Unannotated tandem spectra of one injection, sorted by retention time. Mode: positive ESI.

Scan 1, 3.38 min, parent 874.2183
139.0384  118
153.0219  104
163.0395  82
177.0538  117
205.0489  216
238.1143  64
250.1073  999
251.1117  242
274.1124  137
317.0632  62
536.1576  71
566.1725  126
584.1729  67
686.1913  108
736.2017  81
737.1862  84
857.2067  75
874.2170  90

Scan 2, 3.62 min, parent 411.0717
139.0377  75
153.0152  41
163.0378  180
195.0282  58
205.0479  70
245.0393  43
273.0564  43
291.0669  57
319.0623  50
337.0746  114
347.0475  41
365.0609  71
383.0770  999
384.0805  312
385.0794  62

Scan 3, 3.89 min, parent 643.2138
123.0425  573
129.1014  126
139.0396  72
149.0564  288
153.0184  189
158.0831  268
165.0546  859
166.0568  66
175.0808  63
175.1082  999
176.1082  84
177.0555  389
299.0909  325
300.0976  66
317.1004  925
318.1057  183
469.1133  220
470.1161  71

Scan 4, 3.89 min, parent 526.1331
139.0387  68
153.0185  115
163.0372  80
165.0563  45
175.0407  47
177.0532  632
178.0606  47
189.0571  75
205.0135  75
205.0490  999
206.0535  217
217.0461  186
222.0763  335
234.0782  156

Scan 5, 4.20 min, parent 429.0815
107.0507  63
139.0397  999
140.0437  75
215.0373  59
217.0447  55
233.0426  195
245.0436  65
261.0385  359
273.0438  115
283.0587  55
285.0396  74
291.0485  81
309.0381  72
427.3422  66

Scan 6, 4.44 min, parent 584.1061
139.0395  999
140.0424  101
153.0187  68
163.0398  48
243.0659  58
261.0363  87
283.0594  49
335.0520  59
363.0363  89
427.1039  98
449.0865  54
465.0546  46
483.0616  172
484.0619  60
501.0650  45
502.0801  37
565.1364  551
566.1414  143

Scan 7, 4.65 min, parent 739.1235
85.0302  41
127.0396  41
129.0525  73
139.0388  173
147.0443  999
148.0468  97
153.0170  43
165.0547  58
181.0504  31
287.0536  450
288.0580  46
291.0856  141
309.0971  324
310.1018  39
541.1123  43
601.0959  123
644.0101  49
739.1287  333

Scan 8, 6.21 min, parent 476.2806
240.2339  123
304.2639  999
305.2671  302
306.2735  53

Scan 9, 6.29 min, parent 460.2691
107.0861  103
119.0864  999
120.0876  82
129.0534  66
135.0814  369
136.0870  66
139.0355  64
281.1377  38
415.2130  41

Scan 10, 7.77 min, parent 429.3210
427.3401  104
429.3201  999

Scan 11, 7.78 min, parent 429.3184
427.3450  126
429.3163  999

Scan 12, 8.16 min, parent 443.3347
441.3559  150
443.3344  999

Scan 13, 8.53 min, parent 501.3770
499.4004  174
501.3748  999

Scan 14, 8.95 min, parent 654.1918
494.1505  74
495.1558  29
496.1537  62
521.1392  27
522.1482  45
523.1473  31
537.1699  24
539.2424  94
540.2437  25
594.1696  999
595.1724  431
596.1674  472
597.1678  144
615.2516  27
654.1879  55

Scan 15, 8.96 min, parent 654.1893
494.1506  159
495.1558  44
496.1507  38
497.1528  36
521.1367  62
522.1390  55
524.1528  20
537.1736  27
538.1694  27
539.2404  64
594.1678  999
595.1725  420
596.1694  523
597.1674  129
598.1780  22
651.3208  68
652.3171  24
654.1896  49

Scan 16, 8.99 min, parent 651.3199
460.2240  11
473.2313  9
515.2380  11
575.2654  10
591.2985  168
592.2966  62
593.2844  18
594.1658  46
594.2773  10
595.1730  9
596.1725  13
619.2951  12
623.3282  9
651.3182  999

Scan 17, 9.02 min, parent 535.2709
435.2571  57
507.2756  127
508.2785  50
535.2708  999

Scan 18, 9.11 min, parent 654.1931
494.1552  115
496.1623  45
520.1397  65
522.1231  55
594.1678  999
595.1691  384
596.1685  415
597.1707  152
651.3180  55

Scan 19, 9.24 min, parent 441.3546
438.5058  579
439.5080  470
441.3566  999

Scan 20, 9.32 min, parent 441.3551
438.4478  24
438.5036  432
439.5047  158
441.3558  999

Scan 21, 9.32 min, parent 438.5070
438.5050  999

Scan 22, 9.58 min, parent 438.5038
242.2844  23
438.5036  999

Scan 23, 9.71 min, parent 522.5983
184.8887  55
522.5960  999

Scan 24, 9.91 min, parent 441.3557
438.5029  773
439.5084  404
441.3551  999

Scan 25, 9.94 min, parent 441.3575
438.5033  660
439.5043  286
441.3560  999

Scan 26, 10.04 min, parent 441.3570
438.5040  449
439.5059  231
441.3562  999

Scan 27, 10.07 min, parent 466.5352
466.5364  999

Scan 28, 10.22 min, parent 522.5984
190.9014  59
522.5991  999

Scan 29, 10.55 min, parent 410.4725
186.2225  38
410.4729  999

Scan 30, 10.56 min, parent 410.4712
410.4736  999

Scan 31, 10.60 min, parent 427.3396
425.2907  55
427.3380  999

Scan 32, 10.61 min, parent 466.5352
466.5363  999

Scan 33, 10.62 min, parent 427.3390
427.3400  999

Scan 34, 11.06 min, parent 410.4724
186.2261  45
410.4720  999

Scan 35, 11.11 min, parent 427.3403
203.0510  39
425.3613  32
427.3390  999

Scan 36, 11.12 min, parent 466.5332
242.2845  45
466.5350  999

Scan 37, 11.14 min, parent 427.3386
427.3409  999

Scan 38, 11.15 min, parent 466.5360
466.4531  35
466.5351  999

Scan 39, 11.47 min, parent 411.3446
410.4221  76
410.4705  999
411.3451  644
411.4726  328

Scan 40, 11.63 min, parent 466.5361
463.3017  22
466.5343  999

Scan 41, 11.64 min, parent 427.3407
90.9770  41
203.0557  29
425.2958  34
427.3410  999

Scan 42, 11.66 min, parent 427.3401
135.0036  51
424.4872  34
425.2870  31
425.3648  30
427.3379  999

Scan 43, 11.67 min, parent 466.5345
242.2830  30
466.5340  999

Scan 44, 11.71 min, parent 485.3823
485.2473  31
485.3820  999

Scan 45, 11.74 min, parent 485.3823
485.3797  999

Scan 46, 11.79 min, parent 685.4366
683.4410  5
685.4362  999

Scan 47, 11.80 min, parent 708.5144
203.0508  54
439.2049  110
495.2671  732
496.2692  250
551.3298  999
552.3297  319
553.3351  95
607.3910  836
608.3966  605
609.3947  119
663.4547  964
664.4579  502
665.4626  137
705.4615  61
705.5325  48

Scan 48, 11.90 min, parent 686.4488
216.9217  57
417.2510  52
423.7640  49
475.2878  58
481.3031  40
510.3216  38
568.3717  38
670.7791  124
671.1240  43
686.4471  999

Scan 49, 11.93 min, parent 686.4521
591.3627  55
670.7773  62
671.1218  62
686.4487  999

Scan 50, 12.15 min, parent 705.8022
417.2512  42
607.4008  41
690.4616  83
691.4707  40
703.5476  55
705.8013  999

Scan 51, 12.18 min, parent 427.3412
424.4904  31
425.2967  37
425.4870  33
427.3390  999

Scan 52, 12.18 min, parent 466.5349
466.5345  999

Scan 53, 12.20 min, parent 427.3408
424.4930  40
427.3395  999

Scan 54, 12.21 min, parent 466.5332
242.2804  27
270.3137  27
466.5346  999

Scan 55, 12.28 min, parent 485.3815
485.3816  999

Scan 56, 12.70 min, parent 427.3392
158.9657  29
424.4878  64
425.3687  23
427.3392  999

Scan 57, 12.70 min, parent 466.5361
465.2010  21
466.4330  23
466.5344  999

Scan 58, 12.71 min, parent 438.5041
438.5066  999

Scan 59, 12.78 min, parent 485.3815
482.5559  23
485.3817  999

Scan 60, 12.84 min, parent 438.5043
135.0033  87
438.5029  999

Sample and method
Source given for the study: food metagenome
Acquired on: maXis
Preparation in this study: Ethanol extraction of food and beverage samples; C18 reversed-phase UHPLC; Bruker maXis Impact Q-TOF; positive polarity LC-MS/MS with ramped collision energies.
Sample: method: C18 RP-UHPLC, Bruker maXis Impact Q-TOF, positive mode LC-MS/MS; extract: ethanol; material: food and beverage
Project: Global Foodomics dataset 3500
